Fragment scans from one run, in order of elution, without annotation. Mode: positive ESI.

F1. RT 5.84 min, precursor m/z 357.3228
mz,intensity
115.0813,67
132.9969,123
137.0407,31
157.1740,72
157.9785,114
165.1648,41
181.0784,53
195.2050,66
198.8891,44
205.1235,33
229.2788,68
247.2759,34
251.1408,133
253.2870,72
265.2606,486
271.2306,115
283.3033,274
293.1885,62
299.2019,581
312.2888,56
339.3114,999
340.2903,481

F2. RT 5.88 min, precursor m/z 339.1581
mz,intensity
102.1117,12
114.1343,17
134.9386,19
142.8745,999
149.1241,12
177.1854,15
198.2349,15
212.1793,38
240.2216,12
245.2760,12
247.0476,28
255.2715,30
263.2421,50
265.2149,31
268.1650,19
278.2924,39
280.1299,14
281.1462,62
303.3627,120
304.3355,33
321.3453,452
322.2971,82

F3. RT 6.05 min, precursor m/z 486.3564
mz,intensity
165.0237,15
240.9441,22
302.2609,28
329.0228,26
347.3405,113
348.3703,311
348.9846,17
353.1588,21
359.2531,35
360.3512,96
397.4764,29
399.2827,900
409.2626,17
424.7716,17
426.6609,43
428.2132,345
443.6727,17
444.4406,10
445.1739,13
450.3773,12
468.4788,97
469.3978,999

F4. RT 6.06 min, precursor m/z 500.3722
mz,intensity
102.1278,999
107.0859,43
141.0657,40
240.2304,39
304.0701,40
309.7369,39
313.9054,40
323.0220,48
359.2577,266
387.9820,42

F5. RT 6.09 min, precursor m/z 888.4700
mz,intensity
245.2693,113
493.2382,999
493.8422,162
541.2182,111
547.3692,78
569.3815,126
616.3521,71
618.1913,103
635.2952,87
644.5612,98
703.5082,542
737.7273,82
777.4923,667
801.6026,89
803.2791,332
806.4196,87
807.3836,104
813.5032,82
830.3200,189
845.4327,84
858.2448,170
870.3711,130

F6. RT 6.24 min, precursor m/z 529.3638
mz,intensity
221.1354,10
315.2750,28
335.2201,24
353.2408,45
371.2128,15
387.4269,29
388.3015,153
391.2754,999
403.4090,38
435.0722,15
441.4245,13
469.2409,16
471.2106,57
511.2526,55
512.4155,107

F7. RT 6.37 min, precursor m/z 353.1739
mz,intensity
123.1432,26
142.8569,999
171.0653,42
177.0427,27
197.1729,19
235.1693,22
237.2724,20
238.2587,18
265.3224,19
279.2513,35
281.2354,50
282.2556,35
292.2513,33
293.2402,36
295.2579,44
296.2852,20
299.1848,31
317.3788,24
321.7549,17
334.2113,28
335.2843,241
336.3405,143

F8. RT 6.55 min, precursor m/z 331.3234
mz,intensity
156.9654,16
268.2642,128
269.2674,314
270.2705,999

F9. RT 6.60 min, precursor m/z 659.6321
mz,intensity
177.0575,106
267.3053,94
269.3074,166
283.2261,244
327.1821,182
329.3339,999
330.4077,624
331.4028,379
435.2200,115
459.4440,237
460.4872,135
491.2051,81
544.5871,107
558.3043,84
561.6620,125
577.3414,428
593.4516,153
613.0753,308
624.6230,89
627.3842,102
641.4009,252
642.5093,500

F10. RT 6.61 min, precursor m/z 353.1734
mz,intensity
123.1536,11
142.8850,331
171.1971,15
266.2537,20
290.1815,127
291.2713,999
292.2827,336
293.2718,93
297.2781,13
309.3649,12
310.3365,11
334.7559,11
336.3235,13

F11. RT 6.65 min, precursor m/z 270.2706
mz,intensity
57.0618,149
81.0724,89
109.0980,117
111.1390,27
121.0845,84
124.1684,146
138.1737,66
143.0995,32
152.0150,69
159.1609,91
171.1548,87
200.2517,82
211.0625,694
213.1804,147
241.2937,999
251.1977,292
252.2539,210

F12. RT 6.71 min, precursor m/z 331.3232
mz,intensity
268.2642,96
269.2672,291
270.2704,999

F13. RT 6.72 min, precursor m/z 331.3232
mz,intensity
268.3656,183
269.3224,999
270.3391,395

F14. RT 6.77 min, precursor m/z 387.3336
mz,intensity
85.1087,494
111.1239,87
136.9648,59
143.1713,63
146.8326,133
179.1708,125
185.1142,105
191.1826,140
200.2332,87
215.2731,117
267.3249,243
269.3284,84
292.2775,79
324.8566,137
326.2274,135
327.2516,999
328.8812,66
334.6642,152
342.3963,132
352.4282,342
369.1619,140
370.4429,347

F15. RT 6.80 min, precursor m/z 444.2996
mz,intensity
118.0348,160
207.2394,159
270.1733,194
291.7803,164
307.9640,192
339.2748,194
345.9533,183
444.3047,999

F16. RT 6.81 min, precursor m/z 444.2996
mz,intensity
123.0811,23
180.0456,21
191.2022,35
193.0924,58
205.9498,19
228.2858,28
237.1339,97
256.2026,55
276.1265,48
287.3580,21
314.2214,38
325.2351,66
359.8922,53
365.3344,46
377.1997,30
385.2220,22
386.3919,115
391.3368,129
402.2095,44
426.6905,279
427.3263,999
427.9344,26

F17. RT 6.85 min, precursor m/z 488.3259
mz,intensity
241.1404,30
256.1713,25
292.2430,40
296.2172,28
309.2456,38
320.2979,114
329.2892,39
344.4054,27
388.3093,26
394.9030,26
400.9399,96
404.1996,51
408.2113,290
413.4968,32
416.3397,43
421.1100,48
430.3958,54
431.2678,54
435.1078,51
443.7775,46
470.4228,266
471.3878,999

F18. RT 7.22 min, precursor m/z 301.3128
mz,intensity
240.2160,136
268.2960,77
269.2798,999
270.2733,586
282.2375,13
283.3033,269
284.2725,176

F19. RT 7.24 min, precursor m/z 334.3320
mz,intensity
90.0937,26
112.1034,11
182.1467,17
241.9520,10
263.2570,23
278.1696,12
281.1811,20
298.3453,114
316.3331,999
317.3328,432

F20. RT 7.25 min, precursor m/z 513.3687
mz,intensity
117.1090,25
327.2787,17
328.2967,37
371.2115,12
373.2812,38
374.6600,345
375.3870,999
409.1113,15
410.2760,17
425.4284,10
431.2226,21
433.2795,40
452.8691,78
453.9284,150
455.2583,917
481.7174,18
494.7626,31
495.5356,207
496.4736,210
502.0118,23
505.1020,13

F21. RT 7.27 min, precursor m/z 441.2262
mz,intensity
133.1578,65
165.1546,11
177.1468,12
209.0974,21
227.1240,25
271.2880,11
283.3418,11
291.2801,79
300.3695,17
301.7173,11
315.1841,999
315.9294,18
335.2969,43
380.8316,21
423.4001,175
424.5073,18
432.2466,228
432.9195,30

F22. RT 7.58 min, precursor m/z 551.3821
mz,intensity
104.1073,34
146.9821,988
272.2964,10
346.3340,501
368.3161,50
492.3089,999
551.3824,228

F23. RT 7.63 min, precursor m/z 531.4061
mz,intensity
104.1071,38
105.1103,16
184.0450,22
184.0490,17
184.0736,999
185.0772,380
186.0780,230
512.3963,11
513.3965,19
531.4083,27

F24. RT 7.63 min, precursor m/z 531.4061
mz,intensity
124.9386,25
184.0570,999
185.0414,303
186.0618,108
472.3436,11
511.7044,38
512.4479,765
513.4384,388

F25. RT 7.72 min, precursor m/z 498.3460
mz,intensity
104.0651,107
105.0602,43
183.9837,344
185.0340,140
186.0278,88
478.5278,60
479.3776,591
480.3391,999

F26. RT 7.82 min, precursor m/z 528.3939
mz,intensity
97.9038,56
98.9680,52
104.1072,341
121.9731,66
124.0973,59
162.9361,64
170.9190,60
184.0735,999
184.9147,60
207.7764,55
278.9161,64
303.2416,67
368.1914,68
402.1881,59
473.8312,66
503.7256,66
511.3837,272
511.9385,67
515.7011,69

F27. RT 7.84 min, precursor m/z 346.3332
mz,intensity
81.1140,91
93.1253,65
95.0799,103
96.1036,57
107.0348,61
110.1277,53
111.1013,66
113.1499,70
121.0920,223
135.1165,225
149.1944,160
150.1473,53
156.0889,505
157.1642,359
172.1375,291
173.1230,190
254.2761,500
271.2712,171
272.3137,999
286.3217,351
298.3681,133
328.3748,187

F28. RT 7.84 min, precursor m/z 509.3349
mz,intensity
120.9663,485
145.9977,62
164.0086,734
195.0033,41
346.3338,999
346.4146,14
368.3159,109
448.2843,17
466.2927,911
509.3314,109

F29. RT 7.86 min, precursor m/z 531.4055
mz,intensity
104.1071,445
105.1103,106
167.9798,20
184.0735,999
184.1028,11
185.0771,269
185.9906,12
186.0780,49
258.1105,19
347.3364,19
453.3209,13
470.2633,10
512.3922,115
513.3945,19
531.4049,57

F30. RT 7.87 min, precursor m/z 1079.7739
mz,intensity
104.1071,646
146.9821,30
184.0737,16
346.3331,14
491.3025,20
492.3085,999
493.3122,15
543.4165,10
550.3757,10
551.3821,437

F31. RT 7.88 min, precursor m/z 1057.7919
mz,intensity
104.1071,529
124.9999,11
184.0735,702
258.1105,21
346.3338,19
511.3894,139
528.3935,20
529.4000,999
530.4027,18
543.4160,13

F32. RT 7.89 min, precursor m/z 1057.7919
mz,intensity
510.6971,11
511.4635,212
528.6726,85
529.6983,999
530.5509,13
543.4065,84
631.6656,25
632.5204,283
998.7576,13

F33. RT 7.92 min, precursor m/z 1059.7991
mz,intensity
104.1071,691
105.1104,124
124.9992,16
184.0735,999
185.0772,187
186.0778,58
186.8701,11
258.1110,19
346.3325,18
348.3391,16
492.3088,41
511.3876,62
512.3927,85
513.3962,54
529.3464,12
529.3997,389
530.4030,624
531.4062,388
643.2828,11
643.7099,11
644.3867,10
866.2216,10

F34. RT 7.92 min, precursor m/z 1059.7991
mz,intensity
511.3776,111
512.4029,159
513.4552,51
529.4047,804
530.3887,999
531.3875,420
543.4134,43
544.3740,70
545.3797,32
551.4673,22
631.5038,12
632.5248,170
633.5073,275
634.4985,129
999.9207,14
1000.7692,13

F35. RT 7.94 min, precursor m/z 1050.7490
mz,intensity
104.1072,769
125.0003,17
184.0499,13
184.0738,999
184.1049,11
258.1111,36
346.3348,10
504.3460,89
511.3904,95
522.3568,613
523.3649,12
528.3955,14
529.4006,597

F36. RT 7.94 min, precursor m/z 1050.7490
mz,intensity
504.3349,145
511.3538,154
522.3322,977
523.3737,35
528.3689,50
529.3666,999
536.3251,67
543.4037,70
624.8100,15
625.4359,207
631.5134,15
632.4603,237
991.6901,23

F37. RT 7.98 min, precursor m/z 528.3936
mz,intensity
100.0214,63
104.1069,454
109.0718,58
142.8751,47
174.1231,48
184.0735,999
221.0261,49
228.9339,55
231.0094,60
289.0142,51
314.1201,45
314.1676,47
324.0560,51
348.0210,51
351.1357,54
410.9659,56
453.9323,52
455.7417,52
458.3118,63
487.7985,56
511.3895,205

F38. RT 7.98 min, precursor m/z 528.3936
mz,intensity
184.0564,379
258.2591,11
509.5010,42
510.4566,999
511.4487,305

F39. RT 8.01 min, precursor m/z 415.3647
mz,intensity
87.0492,20
107.0896,15
119.1313,123
133.1198,10
137.1416,11
177.2018,23
209.0841,12
217.1970,15
291.1437,11
295.2955,39
296.3553,26
309.3853,17
312.3055,12
355.4170,44
357.3282,999
373.3564,13
383.4359,13
397.4421,69
398.4133,280

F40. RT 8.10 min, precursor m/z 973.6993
mz,intensity
315.3430,12
346.3932,140
468.7556,39
469.3870,201
486.7527,107
487.4308,999
488.3107,18
912.6473,41
955.8987,13

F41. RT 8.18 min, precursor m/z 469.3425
mz,intensity
111.0799,45
147.8104,46
155.0107,656
201.8865,53
233.9011,54
244.0623,45
254.2884,81
255.1540,53
257.7539,58
272.2973,326
312.6819,49
315.3396,386
413.0572,122
415.4414,53
418.9729,57
422.6560,52
469.3377,999

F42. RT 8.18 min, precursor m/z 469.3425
mz,intensity
155.0659,40
156.0796,16
315.3637,65
338.2880,13
346.4041,22
409.2337,10
413.1896,29
425.0844,40
426.3403,999
440.4124,25
450.3006,11
451.4095,118
452.4214,26

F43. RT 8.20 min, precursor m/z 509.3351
mz,intensity
447.2540,30
448.3054,955
465.3758,45
466.3235,999
490.5288,17
491.3449,130

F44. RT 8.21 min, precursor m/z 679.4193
mz,intensity
291.1917,41
301.1970,50
309.1738,40
335.1472,40
401.2396,325
618.6276,34
660.3047,113
661.4986,999
662.4797,768

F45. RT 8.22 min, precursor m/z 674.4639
mz,intensity
323.3066,37
461.4566,23
507.4568,30
527.3673,104
531.3914,94
543.9418,52
545.2647,999
557.5618,30
583.4764,164
589.2880,56
592.3477,25
600.5696,231
601.4124,519
602.3961,71
614.3634,50
615.4907,80
616.6144,25
639.5383,231
655.4918,35
656.7147,264
657.5868,262
659.8582,23

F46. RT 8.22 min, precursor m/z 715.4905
mz,intensity
284.3501,506
327.1227,294
337.0219,254
384.2635,278
402.4930,225
423.5001,306
448.3378,380
459.2163,411
502.3652,204
538.6898,340
547.4190,286
563.4993,560
612.4822,431
652.3555,213
655.3535,348
657.4324,212
659.0435,378
669.2382,399
683.4189,360
697.4797,257
698.3241,247
715.4904,999

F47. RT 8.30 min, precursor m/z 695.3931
mz,intensity
363.2202,275
439.2053,285
467.4293,264
489.3939,245
503.4946,243
507.5162,425
520.5128,251
521.2953,386
531.6383,265
537.4105,262
551.5427,379
559.8558,261
570.5905,225
579.2120,579
597.6103,523
612.5633,225
613.3160,999
632.4133,238
635.5000,828
637.2897,659
639.4741,690
677.5433,433

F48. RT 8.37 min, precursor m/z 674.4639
mz,intensity
374.9553,318
436.2335,235
451.0316,159
464.9822,165
504.4592,154
531.3757,864
545.2759,987
583.4915,228
589.2783,537
593.2522,345
600.3831,228
601.2459,999
614.2864,165
615.3968,814
616.4113,237
631.2050,158
639.5924,359
653.0994,272
655.6968,263
656.6191,313
657.5366,700
658.3546,183

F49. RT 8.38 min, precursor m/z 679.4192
mz,intensity
265.2963,21
291.1625,38
301.2648,17
310.1752,22
387.1148,26
401.1993,64
491.3217,19
512.2375,17
555.7048,26
576.4505,17
579.3820,20
597.1587,26
597.8525,18
604.8973,22
618.4880,49
619.4571,29
621.4195,33
644.3458,21
660.5867,54
661.5968,279
662.4628,999
663.1938,17

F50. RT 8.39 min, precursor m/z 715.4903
mz,intensity
161.1250,423
250.1236,298
281.2780,274
282.2029,228
291.0800,321
296.2630,257
353.2249,416
483.4420,272
485.7571,332
488.3834,226
538.8475,245
617.6345,592
633.2056,602
634.2872,311
643.4480,231
647.5413,239
655.1420,715
657.2585,999
676.5441,494
679.7212,430
696.6824,511
697.4334,594

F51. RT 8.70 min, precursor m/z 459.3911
mz,intensity
197.1633,10
211.0621,10
301.2244,156
302.2233,14
319.0445,18
353.3883,15
363.1937,14
369.2370,80
375.2395,16
377.1790,53
387.3551,18
398.6955,19
400.3394,19
403.3207,18
413.3116,18
417.1978,36
423.3861,14
440.7444,20
441.4240,119
442.3147,999
450.2914,15
459.3954,11

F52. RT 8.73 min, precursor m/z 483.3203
mz,intensity
104.1186,147
125.1411,100
128.9787,78
168.0891,86
171.1590,238
200.9990,122
223.2607,143
227.1644,999
249.0840,88
283.2820,198
284.3422,118
295.2411,138
301.2243,573
367.0886,77
381.4294,109
395.3515,71
401.2534,297
422.4162,193
423.3045,201
464.7428,115
465.8752,465
474.7007,185

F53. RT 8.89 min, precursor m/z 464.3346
mz,intensity
100.0238,34
155.0105,40
171.1384,54
177.0325,30
182.9297,33
292.3002,999
310.3112,418
324.0609,54
390.2781,79
403.0859,36
442.5211,37
446.3049,202
457.2180,34

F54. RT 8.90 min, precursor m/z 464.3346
mz,intensity
171.1502,34
291.7284,12
292.3410,31
310.3229,310
377.1570,874
377.8214,22
406.2945,24
421.4189,11
446.2780,999
447.3075,42

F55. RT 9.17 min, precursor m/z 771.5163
mz,intensity
475.3977,49
481.5133,94
493.2499,41
529.2693,592
530.2290,999
533.6422,57
584.3837,39
585.1940,166
586.2292,143
586.8431,43
627.5696,40
628.4027,52
642.3276,175
687.1446,51
688.2902,49
689.2587,270
695.5498,103
703.7735,47
711.4648,223
712.7821,66
753.3974,137
755.2665,34

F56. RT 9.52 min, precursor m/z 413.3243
mz,intensity
412.3428,21
413.2222,6
413.2552,15
413.2790,20
413.3245,999

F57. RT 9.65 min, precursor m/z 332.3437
mz,intensity
71.0206,22
97.1082,18
102.0509,29
107.1270,88
116.0087,82
122.1339,36
138.1622,39
164.1388,37
165.1855,198
181.0509,55
244.0481,29
247.0447,96
253.1828,33
271.3042,175
272.0700,63
284.7028,69
286.0959,56
288.0135,77
289.1733,81
312.3506,73
313.3343,999
315.3563,87

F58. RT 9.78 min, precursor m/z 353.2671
mz,intensity
324.0457,5
353.2669,999

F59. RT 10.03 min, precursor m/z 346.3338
mz,intensity
81.0571,101
93.0988,63
95.1071,119
97.1046,118
98.0993,83
111.1335,129
112.1388,67
113.0714,86
122.1557,93
123.1638,109
125.1558,63
135.1647,259
136.1790,100
149.1237,100
163.1385,72
253.3135,320
254.3192,999
270.3308,96
271.3158,766
290.3307,403
298.3432,69
327.2399,77

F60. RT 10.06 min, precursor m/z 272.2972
mz,intensity
95.1164,12
111.1457,15
112.1330,12
121.1305,96
123.0616,30
124.0423,21
125.0778,12
135.1612,132
136.1240,21
137.1126,25
138.1354,15
139.1737,13
149.1872,53
151.1109,15
157.1747,17
164.1429,25
177.1920,13
212.2523,11
245.2635,21
253.2620,109
254.2773,999
255.1866,13

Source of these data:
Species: Homo sapiens
MS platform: LTQ Orbitrap Velos
Treatment: viral protein orf10 plasmid
Material: cells
Time: 48 h
Strain: HEK293T
Title: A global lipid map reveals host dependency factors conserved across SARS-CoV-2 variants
